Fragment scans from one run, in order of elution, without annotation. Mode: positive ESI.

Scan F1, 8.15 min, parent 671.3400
        m/z  norm. int.
=======================
   614.3090       10000
   615.1505        5552
   613.6134        2319
   558.2115         596
   370.1833         569
   369.1711         415
   559.2150         282
   557.2092         170
   371.1964         164

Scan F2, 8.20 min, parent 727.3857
        m/z  norm. int.
=======================
   669.3339       10000
   613.2704        8311
   369.1833        3181
   557.2064        2054
   313.1189         904
   220.7760         547
   353.2032         504
   609.0248         497
   400.0385         491
   268.0894         479
   290.1871         462
   465.1177         449
   501.1678         446
   518.9016         430

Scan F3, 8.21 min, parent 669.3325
        m/z  norm. int.
=======================
   613.2709       10000
   369.1838        9941
   557.2078        5527
   669.3341        4495
   313.1209        2920
   181.0265        1725
   283.1102        1180
   245.0945         768
   501.1460         424
   383.1996         331
   227.0476         299
   339.1727         281
   353.1884         273
   189.0317         267
   297.1253         194
   327.1367         160
   241.0636         142
   295.1111         138
   257.0584         135
   147.1176         107
   175.0158         106
   231.0790         105

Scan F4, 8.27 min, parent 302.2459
        m/z  norm. int.
=======================
   302.2463       10000
   301.1464        2032
   302.1440        1145
   302.3099         436
   301.2172         246
   301.2539          85
   302.2040          80

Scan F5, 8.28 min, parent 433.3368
        m/z  norm. int.
=======================
   205.1058       10000
   206.1119        9922
   163.1173        6675
   223.1387        6421
   373.3165        2274
   162.1111        1914
   191.1124         827
   204.0996         643
   372.3102         598
   192.0965         455
   163.0956         423
   164.1012         398
   415.3297         375
   190.1059         361
   136.1063         357
   134.0907         352
   133.0845         273
   414.3216         272
   133.1086         203
   173.0794         200
   174.0857         150
   191.0900         116

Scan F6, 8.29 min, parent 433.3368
        m/z  norm. int.
=======================
   223.0976       10000
   401.2916        6089
   400.3352        2220
   373.2916        1552
   415.2896        1510
   205.0799        1423
   206.0665        1197
   414.3082         928
   372.2375         529
   163.1165         168
   204.0948         167

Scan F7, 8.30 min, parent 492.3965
        m/z  norm. int.
=======================
   272.0620       10000
   433.2722        9718
   338.3238        9431
   489.7167        9219
   416.4545        8810
   348.0415        8796
   459.9874        8782
   183.9812        8175
   145.0471        7940
   109.0619        7625

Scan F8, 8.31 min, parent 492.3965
        m/z  norm. int.
=======================
   434.3603       10000
   475.2475        9635
   447.3344        6569
   474.3826        5951
   483.2715        5603
   473.4095        4785
   432.3030        4382
   433.3221        4144
   484.1958        3081
   457.2046        2688
   362.1034        2365
   429.2717        1989
   456.2104        1629
   203.1338        1457
   407.0869        1283
   211.0580        1265
   361.1198        1208
   286.2062        1203
   265.2970        1198
   448.2755        1140
   171.1931        1129
   347.3453        1125

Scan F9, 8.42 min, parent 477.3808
        m/z  norm. int.
=======================
   477.3792       10000
   357.1505        8098
   284.2612        6793
   312.2527        6783
   209.1290        5891
   266.1566        5086
   108.0813        5063
   306.2387        3774
   138.9130        3509
   414.4671        3363
   247.0381        3169
   321.2729        3105

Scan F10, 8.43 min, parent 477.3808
        m/z  norm. int.
=======================
   419.3598       10000
   459.3427        3612
   460.3300        1787
   417.2469        1210
   458.3761         693
   441.4062         533
   403.2184         426
   445.3955         386
   433.2164         368
   387.2655         306
   416.4857         290
   431.4642         265
   377.2792         257
   432.5199         257
   319.2176         246
   420.1375         211
   151.1623         205
   281.2217         203
   415.3732         202
   392.2576         192
   406.0393         191
   447.4395         187

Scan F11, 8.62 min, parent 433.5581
        m/z  norm. int.
=======================
   133.0834       10000
   114.0665         435
   133.1063         256
    91.0612         160
    90.0550         152

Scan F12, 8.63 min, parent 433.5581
        m/z  norm. int.
=======================
   133.0636       10000
   114.0340         500

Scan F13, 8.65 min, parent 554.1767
        m/z  norm. int.
=======================
   493.4882       10000
   494.4885        3116
   210.0055        2539
   196.1335        2498
   283.2630        2086
   535.4893        2054
   326.3895        1881
   426.0606        1186
    90.9217        1179
   125.9077        1119
   293.2885        1115
   239.7551        1104
   123.0469        1072
   178.1765        1048
   170.0863        1041
   430.4624        1006
   217.8772         909

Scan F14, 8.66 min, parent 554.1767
        m/z  norm. int.
=======================
   537.3687       10000
   493.4942        5445
   536.3553        2853
   494.4037        2435
   371.0296        2401
   535.5387        2144
   469.1766        1843
   518.8406        1261
   326.3241        1182
   495.2353        1015
   496.2353         901
   283.2838         857
   466.1679         696
   517.7879         594
   377.1727         585
   511.3794         546
   440.0806         536
   421.2573         505
   510.6104         499
   479.4232         483
   522.3737         475
   492.2629         442

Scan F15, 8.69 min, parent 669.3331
        m/z  norm. int.
=======================
   369.1846       10000
   613.2720        8823
   557.2089        5210
   669.3354        3835
   313.1216        3313
   181.0270        1969
   614.2764        1830
   370.1876        1289
   283.1108        1288
   558.2125         977
   245.0952         831
   501.1471         375
   383.2001         356
   227.0481         345
   189.0321         341
   339.1738         333
   314.1254         331
   353.1897         285
   297.1266         175
   241.0640         159
   257.0587         158
   327.1373         157

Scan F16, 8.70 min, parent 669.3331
        m/z  norm. int.
=======================
   613.3475       10000
   369.3564        1108
   557.2883        1067
   612.7471         511
   614.1948         246

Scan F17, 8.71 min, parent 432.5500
        m/z  norm. int.
=======================
   133.0466       10000
   415.2377        3339
   114.0527         594
   132.0313         485
   320.9113         474
   397.2716         351
   166.2129         255
   390.2670         242
   372.7786         234
   413.7665         205
   320.1144         203
   371.8771         198
   375.0639         194
   396.3381         193
    91.0464         167
   301.6749         152
   368.9747         147
    90.1207         145
   322.9017         145
   115.1364         144
   171.0218         141
   134.0994         129

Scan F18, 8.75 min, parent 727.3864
        m/z  norm. int.
=======================
   669.3632       10000
   709.2443        3074
   667.4289        2297
   668.2432         956
   291.1715         944
   651.3233         930
   691.2427         841
   448.9336         742
   645.1198         638
   599.2564         634
   625.4496         623
   437.3370         562
   662.1357         554
   362.1927         548
   458.4553         471
   397.2708         452
   718.7802         452
   672.4446         427
   684.5114         425
   661.5165         422
   688.4143         406
   537.6909         403

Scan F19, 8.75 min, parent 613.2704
        m/z  norm. int.
=======================
   313.1210       10000
   557.2078        8232
   613.2711        3577
   369.1840        2825
   283.1103        1305
   245.0947         856
   501.1459         809
   181.0267         699
   227.0477         569
   189.0317         417
   327.1368         286
   297.1263         269
   257.0581         268
   239.0477         217
   383.2000         217
   175.0160         195
   241.0632         186
   353.1889         163
   231.0790         112

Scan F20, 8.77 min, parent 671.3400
        m/z  norm. int.
=======================
   614.2748       10000
   370.1872        8721
   369.1842        6387
   558.2120        5547
   615.2770        5532
   671.3398        2996
   559.2145        2693
   313.1212        2583
   371.1898        2544
   181.0267        2251
   314.1245        2166
   557.2081        1501
   613.2706        1271
   283.1104         998
   284.1138         856
   245.0947         800
   315.1269         520
   182.0302         489
   502.1493         388
   246.0983         376
   189.0317         367
   384.2025         267

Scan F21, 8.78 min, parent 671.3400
        m/z  norm. int.
=======================
   614.3625       10000
   615.2144        3601
   613.5607        1719
   558.2201         562
   370.2188         504
   369.2177         362
   671.3475         359
   559.2166         221
   557.2480         153
   653.5729         132
   371.1763         121

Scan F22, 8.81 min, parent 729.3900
        m/z  norm. int.
=======================
   671.3469       10000
   670.3647        3071
   669.3474        2563
   711.6484        1134
   712.5496         373
   613.2256         351
   614.2915         326
   710.7172         296
   644.4553         257
   673.3859         229
   267.2017         176
   473.1569         166
   693.3969         165
   597.4468         160
   641.5040         158
   643.6126         152
   687.4251         152
   573.4907         148
   691.0844         141
   610.4581         137
   593.5394         135
   371.0413         131

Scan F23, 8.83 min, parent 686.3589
        m/z  norm. int.
=======================
   669.5070       10000
   668.3875        3036
   627.3479        1664
   626.4092        1309
   496.4769        1216
   641.4983        1040
   628.4396        1036
   601.1979         994
   477.4855         940
   431.1215         931
   459.3103         824
   656.4804         785
   625.4623         692
   596.5093         678
   571.5551         670
   651.4989         665
   468.4297         514
   677.5037         500
   648.1409         475
   610.5260         438
   650.4713         430
   630.4866         400

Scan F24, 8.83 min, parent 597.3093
        m/z  norm. int.
=======================
   331.1321       10000
   219.1754        7652
   184.0732        6730
   295.1929        6609
   283.2633        6603
   396.0739        5643
   293.2618        4412
   215.2381        4125
   433.8074        4032
   413.9598        3809
   197.0827        3730
   442.9024        3646
   389.0732        3606
   343.1041        3562
   547.0867        3272
   284.0446        3203
   128.0006        3200
   242.0910        3128
   241.0882        3038
   120.0222        2862

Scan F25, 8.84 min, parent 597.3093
        m/z  norm. int.
=======================
   579.4391       10000
   578.5605        4556
   537.3771        3979
   539.3394        3416
   561.2064        2928
   580.4363        2897
   536.4409        2852
   387.1642        2165
   295.1516        1603
   553.3698        1529
   564.5192        1277
   219.2278        1266
   467.3256        1143
   538.4307        1140
   341.2429        1132
   551.1483        1015
   339.2314        1013
   565.5854         947
   423.3483         905
   512.3422         903
   558.8349         900
   555.5059         885

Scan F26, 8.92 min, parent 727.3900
        m/z  norm. int.
=======================
   669.4409       10000
   709.3755        2898
   599.2396        1775
   651.3876        1582
   710.4246        1345
   708.3640        1309
   654.5876        1244
   668.3970        1218
   667.4949        1196
   471.2657         969
   642.2588         836
   509.3853         782
   626.4278         670
   525.5586         654
   639.4743         645
   449.3149         626
   351.3860         579
   573.4435         555
   684.5694         544
   437.4325         529
   718.1291         476
   578.3486         464

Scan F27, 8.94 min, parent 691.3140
        m/z  norm. int.
=======================
   673.4487       10000
   633.5351        5901
   674.4904        5144
   631.3435        4282
   184.0272        3755
   682.1711        3572
   606.2572        2135
   647.4892        1428
   672.5950        1403
   648.6330        1197
   617.4616        1157
   434.2819        1155
   635.6299        1088
   632.4374        1079
   413.3587        1069
   629.5657        1049
   659.4634        1014
   605.5285         986
   615.1987         932
   409.2240         929

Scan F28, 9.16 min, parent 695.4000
        m/z  norm. int.
=======================
   637.3434       10000
   695.3954        6143
   581.2806        1445
   353.1889         429

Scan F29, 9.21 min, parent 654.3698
        m/z  norm. int.
=======================
   637.3591       10000
   636.5302        1094
   594.2289         488
   598.3848         359
   436.0962         350
   569.3403         303
   596.3260         293
   595.3254         292
   184.1168         261
   618.4435         240
   599.3235         236
   612.0374         226
   283.2834         199
   567.2330         186
   619.4940         179
   311.2793         163
   577.7020         131
   610.8387         120
   597.1828         120
   209.0159         117
   398.9934         116
   580.4518         115

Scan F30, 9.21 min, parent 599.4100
        m/z  norm. int.
=======================
   219.1748       10000
   220.1783        9570
   221.1817        4167
   133.0863        1230
   177.1120         858
   543.1879         731
   384.2849         305
   313.1184         270
   527.3654         259
   172.8372         249
   433.8458         233
   180.0277         222
   292.0693         222
   457.8512         219
   258.1517         215
   133.1037         214

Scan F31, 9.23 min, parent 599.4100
        m/z  norm. int.
=======================
   220.1638       10000
   219.1481        9736
   582.3792        6177
   581.5497        5747
   221.1372        4109
   580.7448        1028
   539.1299         828
   526.3795         611
   525.4661         505
   541.2000         414
   543.1851         401
   590.6673         284
   540.2144         240
   344.1880         215
   203.1679         191
   343.1422         189
   544.1391         186
   204.0933         178
   517.2289         174
   515.0649         174
   563.1405         171
   555.0060         168

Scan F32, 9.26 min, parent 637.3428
        m/z  norm. int.
=======================
   353.1888       10000
   637.3454        9893
   581.2927        7720
   581.2183        3071
   525.2318        1825
   525.1683        1719
   165.0316        1564
   297.1259        1261
   393.0876        1008
   241.0633         755
   337.0248         425
   229.0998         292
   469.1149         255
   239.0841         222
   469.1587         160
   147.1173         137

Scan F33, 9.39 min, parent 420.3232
        m/z  norm. int.
=======================
   302.2880       10000
   181.0011        9852
   403.2603        9692
   402.2584        5711
   172.1315        4751
   360.2162        3615
   401.3736        3575
   239.2258        2175
   385.2884        2126
   123.0810        1731
   359.3384        1692
   364.2953        1553
   333.2120        1449
   174.1392        1425
   278.3210        1418
   361.2794        1373
   363.1550        1206
   182.0847        1168
   116.1015        1119
   388.2230        1059
   357.3135        1052
   336.1813        1004

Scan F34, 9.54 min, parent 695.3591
        m/z  norm. int.
=======================
   414.1890       10000
   184.0694        8812
   677.2350        5040
   637.3142        2564
   656.9829        2307
   663.5884        2043
   565.2598        1945
   635.4537        1873
   659.1821        1560
   651.1655        1285
   634.8009        1263
   607.4446        1187
   451.2448        1063
   597.3254         959
   413.2638         920
   185.0999         872
   355.9076         854
   605.3818         791
   303.1302         777
   441.2857         706
   652.6312         693
   555.1118         683

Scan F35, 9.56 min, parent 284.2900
        m/z  norm. int.
=======================
   266.2647       10000
   267.2673        8987
   248.2601        6061
   249.2452        4952
   247.2893         797
   164.1975         466
   185.1872         433
   227.2349         409
   192.1600         408
   157.2040         377
   178.1977         374
   213.2177         368
   128.1025         359
   199.2440         333
   129.1327         327
   150.1896         320
   265.2523         317
   156.1372         313
   152.1536         302
   114.1068         277
   135.1198         272
   138.1383         268

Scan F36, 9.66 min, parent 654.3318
        m/z  norm. int.
=======================
   598.2245       10000
   542.1622        4629
   541.1591        1517
   597.2204        1232
   409.0650         976
   329.0981         853
   410.0677         833
   330.1012         760
   637.3082         585
    99.0264         301
   486.1017         278
   386.1634         226
   353.0017         175
   485.0967         160
   385.1593         159
   370.1870         153
   369.1873         149
   354.0070         121

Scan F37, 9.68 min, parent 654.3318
        m/z  norm. int.
=======================
   598.1907       10000
   637.2513        7764
   597.1819        1543
   370.1613        1289
   369.1468        1176
   542.1602         811
   448.1983         432
   541.0726         291
   447.1173         244
   386.1752         201
   599.0061         176
   385.0150         159
   329.0262         146
   594.2682         118
   622.3940         114
   635.8187         113
   645.7447         112
   330.1888         108

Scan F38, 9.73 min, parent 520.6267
        m/z  norm. int.
=======================
   503.3781       10000
   462.5536        7051
   502.4993         883
   309.2534         849
   514.5751         294
   460.2578         185
   461.1996         169
   485.3420         152
   476.3747         126
   371.1483         118
   463.2557         115
   239.0014         113
   508.9670         110

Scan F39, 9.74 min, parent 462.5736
        m/z  norm. int.
=======================
   445.5393       10000
   145.0892        7661
   143.1097        3210
   444.4876        1198
   304.2859         611
   146.0501         308
   402.3813         268
   446.2478         172
   162.1118         166
   431.2624         120
   117.0670         106
   403.1772         106
   427.3199         105

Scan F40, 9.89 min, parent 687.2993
        m/z  norm. int.
=======================
   631.2378       10000
   575.1751        7974
   387.1505        6709
   331.0873        2395
   687.3010        2330
   198.9930        1984
   519.1121        1437
   239.0477         251
   275.0247         188
   632.2487         183
   245.0949         176
   147.1175         171
   189.1648         128
   576.1779         102

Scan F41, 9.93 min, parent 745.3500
        m/z  norm. int.
=======================
   687.2999       10000
   631.2375        5522
   184.0734        2754
   745.3487        2432
   133.0863        1411
   550.3514         732
   465.1005         690
   575.1630         667
   318.7390         627
   251.8678         604
   338.6508         548

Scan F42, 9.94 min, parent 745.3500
        m/z  norm. int.
=======================
   687.2633       10000
   727.5214        1757
   728.5350        1175
   726.5900         199
   685.2820         186
   641.1017         130

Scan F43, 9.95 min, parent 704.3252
        m/z  norm. int.
=======================
   687.3210       10000
   695.3159        7432
   696.0667        1841
   686.7080        1014
   569.0472         498
   648.3005         192
   251.7824         162
   651.6411         158
   561.4954         149
   229.7407         146
   673.2801         139
   273.7853         135
   341.3914         132
   385.4649         113
   378.0758         101

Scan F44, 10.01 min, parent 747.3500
        m/z  norm. int.
=======================
   689.3621       10000
   688.3231        4478
   729.4591        4377
   738.8949        3435
   687.2089        2585
   739.6011        1876
   730.5613        1654
   561.5881         814
   711.2977         782
   547.3867         525
   616.3265         459
   663.0593         453
   617.4149         451
   670.3799         435
   562.5108         430
   662.1536         392
   341.3141         387
   690.3520         360
   506.2939         355
   629.3306         350
   557.3881         343
   673.4295         343

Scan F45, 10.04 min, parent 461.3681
        m/z  norm. int.
=======================
   205.1058       10000
   206.1119        9326
   163.1173        6353
   223.1388        5972
   401.3478        1937
   162.1111        1930
   191.1124         760
   204.0996         598
   400.3416         500
   163.0953         428
   136.1064         420
   164.1014         408
   190.1059         390
   192.0965         357
   443.3617         339
   134.0907         325
   133.0844         272
   442.3525         239
   173.0793         207
   222.1322         188
   174.0855         183
   191.0905         133

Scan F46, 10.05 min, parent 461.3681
        m/z  norm. int.
=======================
   223.1450       10000
   429.3207        6841
   428.3175        2573
   205.1007        1951
   401.3364        1785
   443.3345        1736
   206.1057        1655
   442.3687        1119
   400.3779         617
   222.2148         558
   163.1032         267
   204.0951         231
   429.9442         189
   191.1248         107

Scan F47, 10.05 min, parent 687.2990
        m/z  norm. int.
=======================
   631.2369       10000
   575.1741        7651
   387.1499        6650
   331.0869        2406
   687.2998        2280
   198.9927        1989
   519.1111        1484
   239.0477         251
   275.0241         195
   245.0944         188
   147.1172         185
   189.1641         133
   186.2322         111
   189.0318         103

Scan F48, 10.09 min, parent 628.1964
        m/z  norm. int.
=======================
   611.5519       10000
   371.0531        5527
   610.6559        4395
   223.1275        3378
   593.2680        2827
   415.2359        2558
   477.3564        2333
   568.1919        1817
   592.4407        1692
   445.1845        1486
   620.0036        1300
   609.6718        1257
   554.1701        1108
   570.0070        1009
   565.4146         982
   355.0212         864
   542.9167         832
   543.5511         798
   389.2198         699
   498.2510         628
   584.2319         614
   546.2562         520

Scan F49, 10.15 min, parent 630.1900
        m/z  norm. int.
=======================
   612.3484       10000
   613.3512        7703
   373.1164        7183
   371.2616        4926
   595.2036        4824
   447.2080        4718
   570.3314        4069
   445.0161        3967
   594.3248        3918
   446.1622        2713
   372.1555        2578
   223.1292        2318
   396.2770        2228
   572.9954        2117
   569.4694        1962
   459.9288        1773
   287.3424        1725
   586.2102        1704
   424.2506        1462
   317.0819        1446
   615.5717        1443
   486.2973        1309

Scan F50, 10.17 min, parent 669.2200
        m/z  norm. int.
=======================
   613.2764       10000
   609.2080        2646
   611.3040        2041
   651.4665        1928
   582.3338        1379
   633.3403         850
   539.3611         837
   652.6578         798
   660.2714         770
   369.1944         695
   584.2490         686
   581.3796         652
   650.7433         641
   595.2901         639
   626.0835         605
   593.2397         589
   396.8564         570
   311.2820         557
   537.4230         483
   634.5328         452
   625.0576         441
   557.1646         437

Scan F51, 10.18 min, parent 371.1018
        m/z  norm. int.
=======================
   285.0107       10000
   355.0710        5630
   266.9999        5483
   281.0521        1009
   299.0627         677
   149.0452         505
   268.9805         398
   339.0392         321
   282.2779         222
   106.0864         149
   107.0898         123
   209.0804         109
   133.0862         108
   308.2270         107

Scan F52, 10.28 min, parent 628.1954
        m/z  norm. int.
=======================
   611.5272       10000
   610.1921        3286
   415.3243        2644
   568.2557        2393
   593.2050        2087
   184.1302        1969
   371.1263        1925
   542.9070        1816
   477.5094        1122
   546.2360        1007
   619.5699         965
   553.7961         922
   445.2316         908
   311.3082         846
   541.4564         795
   243.1875         771
   570.3389         769
   592.1626         670
   389.2598         604
   223.0555         603
   579.1573         539
   409.2453         530

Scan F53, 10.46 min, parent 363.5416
        m/z  norm. int.
=======================
    90.1261       10000
   116.0533        5174
   204.9402        3982
   307.1312        3671
   292.2560        3566
   117.0564        3287
    97.1016        3164
   143.9636        2963
   111.0370        2930
   294.2422        2717
   235.7349        2672
   230.9376        2563
   177.1510        2442

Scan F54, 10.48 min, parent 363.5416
        m/z  norm. int.
=======================
   247.1004       10000
   195.0768        5952
   307.2292        5366
   305.2362        4736
   303.2904        4060
   149.0775        3528
   327.3036        3462
   319.0268        3391
   304.2753        2612
   317.2566        2534
   209.1460        2009
   279.1309        1951
   137.1510        1836
   271.3013        1787
   251.1662        1667
   233.2052        1616
   265.1188        1583
   257.2492        1544
   335.1983        1539
   205.2296        1475
   219.0439        1370
   306.0880        1250

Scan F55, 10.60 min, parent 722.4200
        m/z  norm. int.
=======================
   532.3241       10000
   533.3207        1553
   705.5110         992
   213.0974         407

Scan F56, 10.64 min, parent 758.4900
        m/z  norm. int.
=======================
   505.2340       10000
   374.2083        6880
   407.2567        5864
   120.9665        3965
   385.2746        3472
   699.9203        3391
   219.1749         724
   357.1500         714
   184.0739         659
   254.2485         589
   283.2617         557
   700.9459         485
   355.0718         439
   655.7545         435
   697.9191         388
   702.4074         370
   277.9589         360
   136.9348         351
   221.0844         341
   221.8508         323
   133.0853         318
   141.9607         309

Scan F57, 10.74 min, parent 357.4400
        m/z  norm. int.
=======================
   357.4402       10000
   356.4345        1131
   357.1480         540
   356.3508          76
   357.3598          53

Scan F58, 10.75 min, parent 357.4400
        m/z  norm. int.
=======================
   339.2202       10000
   311.1909        3145

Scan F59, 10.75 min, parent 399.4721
        m/z  norm. int.
=======================
   115.0727       10000
   213.0558        1436
   199.0735        1011
   358.4448         634
   267.1209         458
   311.2972         289
   123.0419         188
   301.9777         165
   296.2964         161
   195.1007         160
   108.0331         159
   166.9268         156
   111.0442         153
   189.7879         150
   146.0941         146
   373.6535         144
   393.0370         142
   310.3118         142
   373.0755         141
   200.0449         131
   162.8787         130
    98.8695         129

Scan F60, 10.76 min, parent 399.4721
        m/z  norm. int.
=======================
   358.4249       10000
   299.1277        7378
   311.2850        3215
   115.0110        2678
   381.2037        1927
   199.0419         941
   255.3065         588
   339.1600         576
   382.2721         571
   341.3322         505
   343.2429         449
   296.3159         422
   267.1164         414
   300.0779         407
   357.3173         378
   353.2568         352
   340.3438         319
   225.1299         246
   363.1275         246
   273.2163         243
   181.2080         231
   312.0393         211

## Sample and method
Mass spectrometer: LTQ Velos ETD
This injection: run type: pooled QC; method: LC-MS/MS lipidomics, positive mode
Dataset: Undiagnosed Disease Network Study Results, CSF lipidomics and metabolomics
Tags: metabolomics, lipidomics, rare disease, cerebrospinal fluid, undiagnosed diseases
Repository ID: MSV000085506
